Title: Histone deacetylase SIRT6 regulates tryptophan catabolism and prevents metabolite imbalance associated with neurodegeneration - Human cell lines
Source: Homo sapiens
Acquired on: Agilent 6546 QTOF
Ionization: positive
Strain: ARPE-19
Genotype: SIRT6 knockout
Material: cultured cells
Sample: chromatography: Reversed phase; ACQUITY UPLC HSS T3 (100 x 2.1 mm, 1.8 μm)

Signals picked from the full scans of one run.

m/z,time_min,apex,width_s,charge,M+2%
948.748,9.40,1.7e4,19,-,-
179.104,9.44,5.8e4,5,-,-
941.156,9.44,1.7e4,16,-,-
158.961,9.46,3.9e4,187,-,-
185.116,9.48,1.0e5,5,-,-
167.106,9.48,4.7e4,5,-,-
297.167,9.48,2.0e4,13,-,-
325.121,9.51,7.1e4,5,-,-
347.103,9.51,6.2e4,5,-,-
317.193,9.53,9.2e4,5,-,-
356.242,9.53,2.2e4,9,-,-
130.122,9.55,1.1e5,5,-,-
171.138,9.55,1.0e5,5,-,-
193.120,9.55,7.4e4,5,-,-
832.723,9.55,1.7e4,25,-,-
179.106,9.63,1.1e5,5,-,-
284.056,9.63,4.7e4,9,-,-
991.437,9.63,1.9e4,48,-,-
221.114,9.65,2.2e4,10,-,-
852.521,9.67,1.8e4,24,-,-
262.074,9.69,3.5e4,8,-,-
199.130,9.69,1.9e4,8,-,-
918.033,9.76,1.8e4,49,-,-
918.124,9.78,1.7e4,43,-,-
252.156,9.82,1.2e5,5,-,-
230.175,9.82,9.0e4,5,-,-
402.284,9.82,3.8e4,5,-,-
307.110,9.90,3.9e4,8,-,-
358.258,9.92,6.2e4,9,1,-
329.092,9.92,2.0e4,10,-,-
163.075,9.96,1.0e5,5,-,-
572.142,9.96,7.8e4,5,1,-
545.205,9.96,4.7e4,5,-,-
315.177,9.96,4.6e4,9,-,-
269.135,9.96,3.0e4,8,-,-
594.124,9.96,2.8e4,5,-,-
283.566,9.96,2.4e4,5,-,-
295.151,9.96,1.9e4,26,-,-
262.237,9.99,7.4e4,5,-,-
297.167,9.99,4.4e4,6,-,-
243.156,9.99,2.0e4,10,-,-
709.196,10.07,3.5e4,5,-,-
221.114,10.07,3.2e4,11,-,-
367.132,10.09,7.9e4,6,-,-
542.252,10.09,3.2e4,10,-,-
223.141,10.13,5.0e4,5,-,-
201.159,10.13,4.2e4,5,-,-
314.232,10.17,6.2e4,6,-,-
482.158,10.19,3.1e4,5,-,-
466.200,10.19,2.9e4,8,-,-
437.028,10.19,2.4e4,6,-,-
713.167,10.22,1.3e5,5,-,-
379.069,10.22,9.3e4,8,1,-
207.543,10.22,7.0e4,5,-,-
216.529,10.22,6.3e4,5,-,-
474.166,10.22,6.0e4,5,1,-
456.179,10.22,5.7e4,5,-,-
735.149,10.22,4.7e4,5,-,-
220.067,10.22,4.3e4,5,-,-
228.056,10.22,3.1e4,5,-,-
217.527,10.22,2.7e4,5,-,-
895.011,10.22,1.8e4,10,-,-
311.146,10.26,5.4e4,5,-,-
191.104,10.26,3.7e4,19,-,-
169.122,10.26,1.9e4,30,-,-
199.132,10.30,2.4e4,5,-,-
709.196,10.32,4.3e4,6,-,-
296.146,10.34,5.7e4,5,-,-
383.251,10.36,1.5e5,5,-,-
226.180,10.36,1.5e5,5,-,-
282.146,10.36,1.1e5,5,1,-
289.248,10.36,8.0e4,5,-,-
193.120,10.36,4.5e4,6,-,-
441.208,10.36,3.3e4,5,-,-
171.138,10.36,2.2e4,6,-,-
353.229,10.38,2.4e4,11,-,-
316.248,10.40,1.5e5,5,-,-
471.183,10.42,2.7e4,5,-,-
384.273,10.45,4.3e4,6,-,-
263.122,10.45,3.5e4,6,-,-
118.094,10.51,2.8e4,53,-,-
252.193,10.53,7.6e4,5,-,-
230.211,10.53,7.2e4,5,-,-
246.152,10.53,3.9e4,6,-,-
164.107,10.53,2.9e4,5,-,-
190.126,10.55,3.0e4,5,-,-
151.111,10.55,2.1e4,6,-,-
285.130,10.57,7.5e4,5,-,-
251.161,10.59,1.9e4,16,-,-
200.164,10.61,1.5e5,5,-,-
917.068,10.61,2.7e4,115,-,-
213.146,10.63,5.4e4,6,-,-
185.165,10.63,3.6e4,5,-,-
173.165,10.65,3.9e4,6,-,-
235.130,10.67,3.5e4,10,-,-
327.214,10.67,2.0e4,5,-,-
410.289,10.70,1.9e4,5,-,-
506.171,10.72,1.6e5,5,1,-
484.189,10.72,1.5e5,9,1,-
279.039,10.72,1.1e5,5,-,-
522.145,10.72,2.7e4,5,-,-
257.172,10.72,2.6e4,8,-,-
455.224,10.74,2.1e4,5,-,-
274.274,10.78,1.3e5,5,1,-
643.224,10.78,2.4e4,4,-,-
325.161,10.78,1.8e4,5,-,-
191.164,10.80,1.6e5,5,-,-
59.049,10.80,2.8e4,6,-,-
345.274,10.82,6.2e4,5,-,-
457.131,10.84,7.2e4,5,-,-
386.289,10.84,5.3e4,5,1,-
406.202,10.84,3.1e4,6,-,-
342.263,10.84,3.0e4,6,-,-
230.247,10.84,2.3e4,5,-,-
290.268,10.86,1.1e5,6,-,-
158.154,10.86,1.0e5,5,-,-
237.157,10.88,2.6e4,5,-,-
215.175,10.88,2.0e4,5,-,-
758.684,10.88,1.8e4,132,1,-
258.206,10.93,4.2e4,5,-,-
280.188,10.93,3.5e4,5,-,-
916.398,10.93,2.2e4,122,-,-
118.094,10.95,3.1e4,20,-,-
643.224,10.97,5.6e4,8,1,14
365.277,10.99,8.4e4,5,1,-
205.119,10.99,2.4e4,5,-,-
302.305,11.03,4.1e4,5,-,-
346.331,11.03,2.8e4,5,-,-
151.111,11.03,2.8e4,8,-,-
261.109,11.05,3.8e4,6,-,-
916.732,11.05,2.6e4,124,-,-
763.345,11.05,2.4e4,123,3,-
255.158,11.05,2.3e4,9,-,-
313.198,11.07,1.7e4,8,-,-
669.203,11.09,5.0e4,6,1,-
258.279,11.09,4.1e4,6,-,-
691.185,11.09,1.9e4,5,-,-
412.305,11.11,4.6e4,5,-,-
643.224,11.13,2.5e4,9,-,-
353.229,11.13,2.5e4,8,-,-
230.211,11.16,6.8e4,5,1,-
167.143,11.16,5.1e4,5,-,-
202.180,11.16,3.5e4,5,-,-
223.109,11.16,3.1e4,5,-,-
885.408,11.16,1.8e4,101,-,-
388.305,11.18,8.9e4,6,1,-
335.105,11.18,4.4e4,11,1,-
930.983,11.18,3.2e4,178,-,-
233.151,11.18,1.8e4,5,-,-
118.094,11.20,3.2e4,14,-,-
205.143,11.22,1.1e5,5,-,-
222.170,11.22,5.9e4,5,-,-
87.044,11.22,3.6e4,5,-,-
250.201,11.22,3.5e4,4,-,-
368.279,11.22,3.4e4,4,-,-
243.099,11.22,2.2e4,5,-,-
104.070,11.22,1.8e4,282,-,-
260.167,11.24,3.9e4,6,-,-
241.179,11.24,2.8e4,6,-,-
158.154,11.26,1.5e5,5,-,-
250.177,11.26,9.1e4,11,1,-
273.253,11.26,1.8e4,14,-,-
344.279,11.28,1.5e5,5,-,-
228.195,11.28,7.3e4,13,1,-
214.252,11.28,1.8e4,8,-,-
339.177,11.30,8.2e4,5,-,-
317.195,11.30,3.0e4,5,-,-
199.180,11.30,2.3e4,5,-,-
885.073,11.30,2.0e4,101,-,-
230.247,11.32,1.5e5,6,1,-
249.078,11.32,5.3e4,5,-,-
242.284,11.32,4.2e4,5,-,-
228.268,11.36,3.5e4,8,-,-
917.402,11.36,2.1e4,125,-,-
224.146,11.38,1.2e5,5,1,-
198.185,11.41,7.2e4,6,-,-
283.093,11.41,5.0e4,6,-,-
207.135,11.41,4.8e4,5,-,-
157.122,11.41,3.4e4,5,-,-
306.169,11.41,3.2e4,6,-,-
261.111,11.41,1.9e4,8,-,-
278.138,11.41,1.8e4,5,-,-
227.200,11.45,1.1e5,6,1,-
227.164,11.45,3.1e4,8,-,-
255.159,11.49,4.1e4,6,-,-
194.151,11.49,3.9e4,5,-,-
294.239,11.49,3.6e4,5,-,-
265.141,11.51,6.1e4,6,-,-
378.240,11.51,2.1e4,5,-,-
243.158,11.51,1.7e4,5,-,-
184.169,11.53,6.4e4,5,-,-
223.063,11.55,9.8e4,6,-,-
919.993,11.55,6.2e4,160,-,-
315.213,11.55,1.8e4,8,-,-
61.039,11.57,8.4e4,346,-,-
118.094,11.59,3.4e4,46,-,-
355.245,11.61,7.8e4,6,-,-
333.263,11.61,4.5e4,5,-,-
180.136,11.64,3.6e4,5,-,-
251.125,11.66,4.8e4,6,-,-
394.294,11.66,2.2e4,5,-,-
933.506,11.66,2.2e4,153,-,-
409.178,11.68,3.2e4,5,-,-
705.024,11.68,1.8e4,132,-,-
83.060,11.70,2.2e4,244,-,-
236.164,11.70,2.0e4,5,-,-
255.159,11.72,1.3e5,5,-,-
272.186,11.72,1.0e5,4,-,-
277.140,11.72,7.9e4,5,-,-
300.216,11.72,6.6e4,5,-,-
249.205,11.72,6.5e4,6,-,-
239.164,11.72,4.3e4,6,-,-
293.114,11.72,3.7e4,5,-,-
266.232,11.72,2.2e4,6,-,-
295.189,11.72,1.7e4,6,-,-
172.169,11.74,9.5e4,5,-,-
941.974,11.74,2.9e4,190,-,-
704.356,11.74,2.3e4,142,-,-
214.089,11.76,1.3e5,8,1,-
351.213,11.76,8.4e4,6,-,-
455.383,11.76,3.1e4,5,-,-
225.148,11.80,2.0e4,5,-,-
270.315,11.82,9.1e4,6,1,-
920.996,11.82,1.9e4,154,-,-
920.495,11.84,3.9e4,165,-,-
337.234,11.84,3.4e4,6,-,-
299.183,11.84,2.4e4,5,-,-
403.138,11.87,7.9e4,6,-,-
201.185,11.87,3.0e4,9,-,-
389.135,11.87,2.9e4,4,-,-
221.151,11.87,1.9e4,10,-,-
425.120,11.89,2.7e4,5,-,-
930.482,11.91,3.5e4,174,1,-
454.154,11.91,2.3e4,158,-,-
919.491,11.93,6.5e4,167,-,-
613.330,11.93,2.6e4,138,-,-
892.980,11.95,4.3e4,137,2,-
229.119,11.95,3.3e4,5,-,-
252.195,11.95,1.8e4,5,-,-
300.289,11.97,1.1e5,5,1,-
304.175,11.97,1.1e5,6,-,-
332.206,11.97,8.2e4,5,1,-
704.690,11.97,2.2e4,145,-,-
595.655,11.97,1.7e4,128,-,-
113.060,11.99,3.3e4,5,-,-
325.104,11.99,2.8e4,5,-,-
981.997,11.99,2.1e4,130,-,-
277.179,12.01,1.5e5,5,1,-
262.143,12.01,5.7e4,5,-,-
613.664,12.01,2.5e4,148,-,-
201.196,12.01,2.4e4,5,-,-
251.161,12.03,4.8e4,5,-,-
295.187,12.05,4.8e4,5,-,-
811.953,12.05,4.5e4,157,-,-
137.132,12.05,3.9e4,6,-,-
981.496,12.05,3.4e4,134,-,-
233.151,12.05,1.8e4,5,-,-
659.239,12.05,1.7e4,163,-,-
309.203,12.07,5.4e4,5,-,-
654.332,12.07,1.9e4,124,3,-
371.326,12.09,5.3e4,5,1,-
812.455,12.12,3.7e4,159,1,-
980.994,12.12,3.5e4,124,-,-
372.310,12.14,6.7e4,5,-,-
133.105,12.14,1.9e4,403,-,-
446.311,12.16,4.1e4,5,-,-
466.174,12.16,2.8e4,10,1,-
595.990,12.16,1.8e4,127,-,-
449.148,12.18,5.6e4,10,1,-
186.185,12.18,5.4e4,5,-,-
302.305,12.18,2.8e4,6,-,-
471.130,12.18,1.9e4,10,-,-
710.414,12.20,1.9e4,145,-,-
745.249,12.20,1.9e4,147,-,-
242.284,12.22,2.3e4,10,-,-
910.485,12.22,2.0e4,168,2,-
223.096,12.24,1.4e5,5,-,-
245.078,12.24,1.2e5,5,-,-
177.054,12.24,8.1e4,5,-,-
268.154,12.24,2.4e4,5,-,-
229.120,12.24,2.2e4,5,-,-
380.255,12.26,4.6e4,6,1,-
893.983,12.26,2.6e4,129,-,-
292.102,12.28,4.3e4,174,1,-
256.299,12.28,2.6e4,9,-,-
90.055,12.28,2.1e4,378,-,-
311.184,12.30,5.4e4,4,-,-
333.166,12.30,5.2e4,5,-,-
221.152,12.32,4.6e4,6,-,-
220.145,12.32,2.3e4,4,-,-
209.153,12.35,2.4e4,5,-,-
788.461,12.37,6.1e4,178,2,-
228.195,12.37,5.7e4,5,-,-
918.685,12.37,2.7e4,184,-,-
367.208,12.37,2.3e4,6,-,-
124.964,12.37,1.8e4,123,-,-
409.174,12.41,6.2e4,5,-,-
89.008,12.41,4.9e4,117,-,-
789.466,12.43,1.0e5,6,-,-
497.332,12.43,7.0e4,5,1,-
890.654,12.43,3.6e4,160,1,-
277.177,12.43,1.7e4,9,-,-
796.568,12.45,1.3e5,4,-,-
373.127,12.45,7.4e4,5,1,-
515.319,12.45,6.8e4,5,-,-
237.106,12.45,3.5e4,5,-,-
493.337,12.45,3.5e4,5,-,-
434.311,12.45,2.9e4,5,-,-
449.348,12.45,2.7e4,5,-,-
329.229,12.51,5.9e4,8,1,-
92.503,12.51,5.5e4,129,-,-
307.247,12.51,1.7e4,9,-,-
69.993,12.53,5.0e4,129,-,-
216.138,12.53,4.8e4,5,-,-
812.957,12.53,2.7e4,155,-,-
947.451,12.53,1.8e4,118,-,-
366.139,12.55,8.6e4,178,-,-
773.944,12.55,6.7e4,163,2,-
460.268,12.58,1.0e5,5,1,-
437.192,12.58,7.8e4,5,-,-
453.166,12.58,4.7e4,5,-,-
432.237,12.58,4.3e4,5,-,-
118.094,12.58,3.2e4,128,-,-
815.467,12.58,3.2e4,142,2,-
213.148,12.62,7.7e4,5,-,-
195.138,12.62,4.9e4,5,-,-
323.146,12.64,9.1e4,6,1,-
318.191,12.64,3.8e4,6,-,-
639.223,12.64,2.2e4,167,-,-
328.357,12.64,2.0e4,8,-,-
331.186,12.64,1.9e4,5,-,-
336.141,12.66,6.4e4,5,-,-
359.217,12.66,4.4e4,5,-,-
111.521,12.66,2.9e4,115,-,-
346.222,12.66,2.1e4,6,-,-
300.289,12.68,9.5e4,6,1,-
288.253,12.70,1.2e5,6,1,-
310.235,12.70,1.2e5,6,1,-
242.284,12.70,4.5e4,8,1,-
427.313,12.70,3.3e4,5,-,-
209.199,12.70,2.6e4,11,-,-
172.169,12.70,1.8e4,5,-,-
295.190,12.72,9.8e4,6,1,-
250.216,12.72,7.0e4,10,-,-
227.211,12.72,4.6e4,5,-,-
83.085,12.72,4.1e4,10,-,-
149.132,12.72,2.6e4,9,-,-
95.085,12.72,2.6e4,10,-,-
125.132,12.72,1.8e4,9,-,-
135.117,12.74,1.5e5,10,1,-
787.959,12.74,7.0e4,172,-,-
291.242,12.74,6.8e4,10,-,-
297.110,12.74,6.1e4,5,-,-
244.227,12.74,4.1e4,6,-,-
121.101,12.74,3.7e4,5,-,-
213.148,12.74,3.6e4,6,-,-
547.471,12.74,3.5e4,187,-,-
125.096,12.74,3.4e4,10,-,-
151.148,12.74,3.1e4,9,-,-
109.101,12.74,3.0e4,10,-,-
249.182,12.74,2.7e4,6,-,-
57.070,12.74,2.1e4,6,-,-
272.258,12.74,2.1e4,13,-,-
241.177,12.76,1.1e5,5,-,-
200.200,12.76,1.0e5,5,-,-
285.203,12.76,1.0e5,5,-,-
280.247,12.76,4.0e4,5,-,-
219.195,12.76,4.0e4,5,-,-
91.039,12.76,3.6e4,5,-,-
308.279,12.76,2.9e4,5,-,-
194.117,12.76,2.2e4,315,-,-
225.148,12.76,2.1e4,5,-,-
93.503,12.80,1.7e4,112,-,-
402.357,12.85,7.4e4,6,1,-
91.008,12.87,6.3e4,140,-,-
328.357,12.89,3.9e4,8,1,-
400.341,12.89,2.7e4,5,-,-
70.991,12.89,2.0e4,133,-,-
924.501,12.91,2.3e4,150,2,-
337.234,12.93,7.4e4,5,1,-
198.185,12.93,5.7e4,5,-,-
360.310,12.93,4.7e4,5,1,-
197.153,12.93,4.6e4,6,-,-
814.965,12.93,3.5e4,145,-,-
332.279,12.93,3.2e4,5,-,-
326.341,12.95,1.7e4,8,-,-
332.330,12.97,1.5e5,8,1,-
112.018,12.99,8.7e4,148,-,-
92.005,12.99,3.4e4,129,-,-
227.164,13.01,8.1e4,6,-,-
143.959,13.01,2.7e4,125,-,-
209.153,13.01,1.7e4,6,-,-
337.140,13.03,2.5e4,6,-,-
360.216,13.03,2.5e4,6,-,-
214.216,13.03,2.2e4,9,-,-
372.346,13.03,2.0e4,6,-,-
270.315,13.06,6.4e4,10,1,-
249.182,13.10,1.2e5,6,1,-
272.258,13.10,8.7e4,6,1,-
186.981,13.10,6.9e4,145,1,-
